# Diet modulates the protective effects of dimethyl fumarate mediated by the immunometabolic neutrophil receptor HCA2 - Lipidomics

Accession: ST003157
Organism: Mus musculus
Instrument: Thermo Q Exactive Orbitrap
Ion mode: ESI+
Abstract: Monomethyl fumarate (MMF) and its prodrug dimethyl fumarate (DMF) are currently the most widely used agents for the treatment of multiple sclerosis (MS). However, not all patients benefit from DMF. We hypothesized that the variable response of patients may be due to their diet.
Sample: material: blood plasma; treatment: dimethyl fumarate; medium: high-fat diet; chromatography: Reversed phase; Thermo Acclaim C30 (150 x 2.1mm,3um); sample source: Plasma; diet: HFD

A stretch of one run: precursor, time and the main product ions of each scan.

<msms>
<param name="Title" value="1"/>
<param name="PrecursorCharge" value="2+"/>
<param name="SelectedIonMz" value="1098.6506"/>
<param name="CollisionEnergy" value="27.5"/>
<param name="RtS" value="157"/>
<masses>163.7699 184.0742 205.9640 215.7404 284.2697 299.1199 309.2811 454.5999 483.2509 484.2556 507.2504 508.2519 542.3193 566.3229 567.3283 764.3417 924.2172 1020.2990</masses>
<heights>7 8 7 9 8 7 8 10 39 9 100 41 12 54 26 10 10 13</heights>
</msms>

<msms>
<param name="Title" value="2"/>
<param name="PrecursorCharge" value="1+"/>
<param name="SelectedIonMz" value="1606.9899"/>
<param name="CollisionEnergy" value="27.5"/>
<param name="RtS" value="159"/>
<masses>146.9824 184.0739 198.0900 483.2499 483.3180 484.2525 485.2607 507.2501 508.2532 509.2540 520.3434 526.3337 542.3246 543.3272 544.3397 566.3213 567.3283 568.3337</masses>
<heights>15 42 7 100 6 57 11 51 27 6 19 8 62 34 41 21 21 5</heights>
</msms>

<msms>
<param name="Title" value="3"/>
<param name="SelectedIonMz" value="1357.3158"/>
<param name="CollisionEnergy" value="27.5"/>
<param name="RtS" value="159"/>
<masses>104.1073 114.9612 122.9502 146.9820 283.1979 483.2502 507.2501 542.3211 543.3266 566.3196 793.7311 1282.7587 1303.9379</masses>
<heights>100 6 6 11 6 40 53 23 7 23 8 9 7</heights>
</msms>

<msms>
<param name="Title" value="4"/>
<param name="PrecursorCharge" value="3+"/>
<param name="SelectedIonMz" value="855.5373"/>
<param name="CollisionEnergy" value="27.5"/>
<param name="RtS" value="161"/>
<masses>177.1127 195.1231 221.1380 239.1486 283.1768 287.1503 307.2641 308.2679 309.2794 310.2837 327.2021 371.2295 375.2039 419.2273 459.2905 796.1707 1568.8585 1808.3568</masses>
<heights>35 6 5 5 11 6 15 5 100 18 10 9 6 4 5 4 4 5</heights>
</msms>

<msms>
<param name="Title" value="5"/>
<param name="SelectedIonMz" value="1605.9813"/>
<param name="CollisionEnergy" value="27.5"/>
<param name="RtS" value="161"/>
<masses>146.9817 179.3792 330.7540 336.9074 337.2789 357.5240 483.2494 483.3179 484.2533 507.2504 508.2526 542.3232 543.3273 558.3607 566.3248 567.3286 680.8203 979.6773</masses>
<heights>7 2 2 2 3 2 100 5 27 57 15 61 20 3 29 12 3 4</heights>
</msms>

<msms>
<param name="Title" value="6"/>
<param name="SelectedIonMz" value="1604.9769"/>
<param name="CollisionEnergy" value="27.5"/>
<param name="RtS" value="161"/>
<masses>146.9819 175.4521 198.0891 244.0909 281.6497 362.0537 453.6554 483.2495 483.3176 507.2504 542.3234 566.3234 632.5225 857.9869 1295.1245 1564.9219</masses>
<heights>6 2 2 2 3 3 3 100 5 51 59 33 3 3 3 4</heights>
</msms>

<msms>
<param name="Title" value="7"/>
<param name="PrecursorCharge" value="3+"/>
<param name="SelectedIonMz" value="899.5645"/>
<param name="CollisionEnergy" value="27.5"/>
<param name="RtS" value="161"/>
<masses>221.1389 239.1494 283.1763 307.2636 308.2651 309.2795 310.2830 327.2030 331.1767 371.2307 375.2024 415.2566 503.3038 657.2847 797.0522 912.6584 1696.0425 2056.0718</masses>
<heights>4 9 7 13 4 100 14 8 5 6 4 4 3 3 4 4 4 4</heights>
</msms>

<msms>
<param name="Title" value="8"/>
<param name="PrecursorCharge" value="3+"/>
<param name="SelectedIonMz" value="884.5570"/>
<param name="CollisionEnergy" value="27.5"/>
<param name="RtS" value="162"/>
<masses>199.0973 221.1384 239.1490 243.1239 283.1770 307.2643 308.2682 309.2794 310.2827 327.2018 331.1757 371.2300 415.2550 419.2307 463.2622 507.2811 1579.9370 2138.1675</masses>
<heights>8 7 8 8 10 35 7 100 15 10 6 11 10 6 6 7 6 6</heights>
</msms>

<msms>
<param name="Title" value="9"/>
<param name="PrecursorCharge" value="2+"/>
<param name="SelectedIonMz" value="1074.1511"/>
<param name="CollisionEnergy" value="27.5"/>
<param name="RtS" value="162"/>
<masses>382.4774 483.2495 484.2525 494.6227 507.2486 508.2564 542.2411 542.3238 543.3268 566.3237 567.3290 1493.1388</masses>
<heights>2 100 16 2 32 6 3 67 13 20 5 3</heights>
</msms>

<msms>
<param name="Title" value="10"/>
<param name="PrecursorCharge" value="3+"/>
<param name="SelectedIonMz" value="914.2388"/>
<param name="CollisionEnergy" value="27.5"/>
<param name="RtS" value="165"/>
<masses>195.1232 199.0964 221.1387 239.1492 283.1765 287.1505 307.2638 309.2795 310.2830 327.2023 331.1758 371.2285 375.2015 415.2570 419.2287 459.2845 507.2827 551.3140</masses>
<heights>4 3 4 7 10 4 9 100 17 7 3 7 5 4 4 3 3 3</heights>
</msms>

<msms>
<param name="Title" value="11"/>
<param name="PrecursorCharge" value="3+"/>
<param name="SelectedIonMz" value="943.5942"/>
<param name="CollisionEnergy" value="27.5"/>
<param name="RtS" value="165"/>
<masses>195.1242 239.1491 283.1765 307.2661 309.2794 310.2831 327.2021 371.2290 415.2573 463.2569 751.7590 834.2554 848.2690 1388.3932 1459.3794 1623.1392 1878.4453 1965.8680</masses>
<heights>4 5 7 6 100 19 7 6 5 4 4 4 4 4 4 5 5 4</heights>
</msms>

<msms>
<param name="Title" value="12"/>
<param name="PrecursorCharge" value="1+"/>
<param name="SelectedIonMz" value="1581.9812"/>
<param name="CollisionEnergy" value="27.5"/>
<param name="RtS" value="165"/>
<masses>108.9938 120.2496 143.0689 146.9821 234.7560 254.4792 313.0610 340.6825 354.8213 423.5628 483.2506 484.2567 542.3233 543.3281 661.1519</masses>
<heights>2 2 2 4 3 3 4 4 3 4 100 26 53 19 5</heights>
</msms>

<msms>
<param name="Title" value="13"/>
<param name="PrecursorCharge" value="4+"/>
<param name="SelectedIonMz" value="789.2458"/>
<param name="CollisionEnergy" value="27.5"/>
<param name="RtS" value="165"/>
<masses>221.1388 239.1485 243.1249 283.1759 283.2641 287.1491 309.2797 310.2831 327.2027 331.1782 371.2294 375.2001 459.2824 867.0909 1049.6184 1164.9718 1259.5363 2102.7668</masses>
<heights>5 5 4 6 8 6 100 18 6 4 5 6 4 4 4 4 4 4</heights>
</msms>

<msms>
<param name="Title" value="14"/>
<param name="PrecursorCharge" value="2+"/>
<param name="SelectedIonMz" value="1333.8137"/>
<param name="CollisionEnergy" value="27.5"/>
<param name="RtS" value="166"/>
<masses>270.6562 355.6245 417.6213 483.2479 484.2536 507.2509 542.3228 543.3303 546.8748 566.3231 569.5251 780.1595 2568.3740</masses>
<heights>8 10 11 89 21 27 100 11 10 18 14 11 15</heights>
</msms>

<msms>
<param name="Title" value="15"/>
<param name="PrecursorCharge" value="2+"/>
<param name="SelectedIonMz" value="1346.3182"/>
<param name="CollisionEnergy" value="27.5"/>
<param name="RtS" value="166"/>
<masses>190.0987 264.5423 276.9785 483.2478 484.2595 542.3255 1598.1947 1713.0734 1770.3066 1906.2754 2510.4077</masses>
<heights>15 19 19 100 22 66 30 29 29 40 32</heights>
</msms>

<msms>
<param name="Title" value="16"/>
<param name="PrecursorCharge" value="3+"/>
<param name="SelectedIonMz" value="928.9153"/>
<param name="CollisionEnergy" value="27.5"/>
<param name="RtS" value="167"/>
<masses>199.0979 221.1382 239.1499 243.1231 283.1760 283.2628 287.1512 307.2645 309.2796 310.2825 327.2036 331.1783 371.2278 375.2038 415.2566 419.2288 507.2845 1408.9371</masses>
<heights>3 5 6 3 7 2 3 2 100 15 5 3 3 3 3 2 4 2</heights>
</msms>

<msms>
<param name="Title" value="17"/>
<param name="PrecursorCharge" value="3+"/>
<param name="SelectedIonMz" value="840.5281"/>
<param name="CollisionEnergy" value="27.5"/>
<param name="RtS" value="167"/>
<masses>175.0968 177.1126 195.1233 199.0963 221.1390 239.1502 243.1237 283.1758 287.1487 307.2636 309.2795 310.2825 327.2024 371.2295 375.2038 415.2547 419.2299 2274.6013</masses>
<heights>4 24 6 4 5 8 5 13 5 12 100 12 8 6 4 5 5 4</heights>
</msms>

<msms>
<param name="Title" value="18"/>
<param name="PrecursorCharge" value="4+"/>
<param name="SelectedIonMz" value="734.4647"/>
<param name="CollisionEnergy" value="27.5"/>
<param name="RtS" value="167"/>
<masses>221.1388 243.1245 283.1767 283.2638 283.6495 287.1483 309.2794 310.2831 326.0634 349.5085 375.2007 415.2550 437.8449 469.9249 568.1599 948.0391 2072.6184</masses>
<heights>6 5 8 14 4 5 100 21 4 4 4 4 4 4 4 4 6</heights>
</msms>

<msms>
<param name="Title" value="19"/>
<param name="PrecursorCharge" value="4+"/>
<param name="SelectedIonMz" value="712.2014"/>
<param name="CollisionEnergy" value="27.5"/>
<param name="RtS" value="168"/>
<masses>221.1387 234.8477 235.3595 283.1761 283.2650 307.2639 309.2798 310.2831 327.2023 331.1807 452.0052 508.5406 644.2557 726.8383</masses>
<heights>8 6 6 10 11 25 100 21 7 7 9 10 15 8</heights>
</msms>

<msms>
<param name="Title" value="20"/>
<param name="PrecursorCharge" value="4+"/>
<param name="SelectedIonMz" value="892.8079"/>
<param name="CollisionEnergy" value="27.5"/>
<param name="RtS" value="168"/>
<masses>283.1756 283.2645 287.1479 307.2648 308.2672 309.2795 310.2833 327.2020 331.1749 371.2281 375.2021 415.2541 838.1530 1261.7656 1838.9786 2060.8076 2495.9910</masses>
<heights>9 15 5 10 6 100 19 13 5 10 5 10 6 7 7 6 7</heights>
</msms>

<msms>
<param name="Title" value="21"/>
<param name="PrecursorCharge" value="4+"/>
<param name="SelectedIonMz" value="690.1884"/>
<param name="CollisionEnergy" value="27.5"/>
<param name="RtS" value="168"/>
<masses>283.2643 309.2801 309.5793 310.2846 814.0189 1117.1912 1287.4647 2466.8328</masses>
<heights>28 100 12 13 16 17 16 21</heights>
</msms>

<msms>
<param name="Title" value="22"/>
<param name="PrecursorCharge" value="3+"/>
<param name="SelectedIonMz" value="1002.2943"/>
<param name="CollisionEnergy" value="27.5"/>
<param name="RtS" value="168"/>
<masses>221.1387 307.2639 309.2791 310.2832 327.2042 367.6674 371.2290 419.2390 482.3264 520.3440 839.6367 959.5674 2210.9817</masses>
<heights>5 13 100 19 7 5 8 6 10 25 6 9 8</heights>
</msms>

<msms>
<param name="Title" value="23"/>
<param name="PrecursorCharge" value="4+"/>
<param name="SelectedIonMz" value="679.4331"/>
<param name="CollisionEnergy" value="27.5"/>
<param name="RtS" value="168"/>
<masses>232.7337 245.0716 277.6422 283.2651 309.2803 391.1129 669.5021 701.3380 1561.8687</masses>
<heights>11 12 12 28 100 15 14 15 20</heights>
</msms>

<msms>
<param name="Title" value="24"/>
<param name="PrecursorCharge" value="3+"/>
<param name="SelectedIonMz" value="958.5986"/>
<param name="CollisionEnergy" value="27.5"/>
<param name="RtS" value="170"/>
<masses>239.1491 243.1229 265.2550 283.1759 287.1498 307.2643 308.2678 309.2797 310.2831 327.2023 371.2299 375.2051 415.2557 419.2311 459.2787 507.2830 729.4094 2587.0403</masses>
<heights>3 2 3 5 3 6 4 100 22 5 7 4 3 4 3 4 3 3</heights>
</msms>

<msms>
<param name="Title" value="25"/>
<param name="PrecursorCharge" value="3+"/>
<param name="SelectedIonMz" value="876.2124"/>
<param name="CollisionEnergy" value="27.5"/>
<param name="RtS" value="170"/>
<masses>211.1756 221.1372 283.1753 283.2643 284.2680 309.2792 310.2827 371.2328 398.9118 415.2556 442.2494 488.8499 510.2585 736.2366 787.1472 927.0708 1224.4196 1407.8080</masses>
<heights>8 8 10 100 18 70 16 10 9 9 11 9 12 9 10 10 12 12</heights>
</msms>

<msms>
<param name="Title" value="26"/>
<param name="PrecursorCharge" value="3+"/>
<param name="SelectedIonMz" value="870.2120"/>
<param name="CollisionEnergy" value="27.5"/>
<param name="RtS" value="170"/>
<masses>195.1230 199.0965 221.1385 239.1492 243.1233 283.1760 283.2637 287.1487 307.2642 309.2795 310.2837 327.2027 371.2291 375.2029 415.2534 419.2285 459.2791 463.2562</masses>
<heights>3 4 4 7 4 8 3 4 10 100 19 8 6 4 4 3 3 3</heights>
</msms>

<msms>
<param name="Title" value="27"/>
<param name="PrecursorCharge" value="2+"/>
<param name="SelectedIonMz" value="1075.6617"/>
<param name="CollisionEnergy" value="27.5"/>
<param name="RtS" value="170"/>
<masses>177.1131 309.2788 313.2722 384.9555 412.8939 459.2489 471.2538 483.2561 509.2642 518.3280 533.2691 737.3597 1022.0174 1343.6693 1481.2362 1537.4329 1812.4382 1823.6305</masses>
<heights>28 99 23 22 22 100 22 23 31 84 37 27 28 32 28 30 30 29</heights>
</msms>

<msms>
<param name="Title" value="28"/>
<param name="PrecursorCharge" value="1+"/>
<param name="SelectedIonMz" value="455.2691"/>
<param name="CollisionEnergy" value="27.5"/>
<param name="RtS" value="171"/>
<masses>85.0526 90.0375 119.0737 120.0812 121.0891 146.0604 152.0532 161.0717 175.0878 176.0953 189.1029 203.1185 235.0906 236.0985 237.1057 343.1499 399.2113 455.2758</masses>
<heights>24 6 4 32 5 16 19 5 5 5 12 47 86 73 6 7 100 6</heights>
</msms>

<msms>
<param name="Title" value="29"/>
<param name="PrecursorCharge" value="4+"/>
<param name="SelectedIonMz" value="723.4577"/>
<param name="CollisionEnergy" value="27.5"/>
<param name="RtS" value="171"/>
<masses>199.0970 221.1392 239.1497 283.1760 283.2648 284.2705 309.2795 309.3149 310.2832 312.9483 331.1781 371.2294 415.2547 452.2688 470.0825 483.1815 503.3052 887.1492</masses>
<heights>3 6 8 4 14 3 100 6 20 3 4 4 3 4 3 4 4 4</heights>
</msms>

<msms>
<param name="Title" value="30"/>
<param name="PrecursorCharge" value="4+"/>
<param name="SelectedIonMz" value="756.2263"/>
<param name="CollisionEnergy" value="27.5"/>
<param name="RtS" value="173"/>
<masses>221.1377 239.1492 243.1240 265.2534 283.1765 283.2634 287.1500 309.2795 310.2830 327.2035 331.1762 371.2308 375.2010 415.2563 419.2286 1927.5024 2050.4495 2540.7488</masses>
<heights>5 5 3 3 6 6 3 100 16 5 4 5 3 3 4 3 3 3</heights>
</msms>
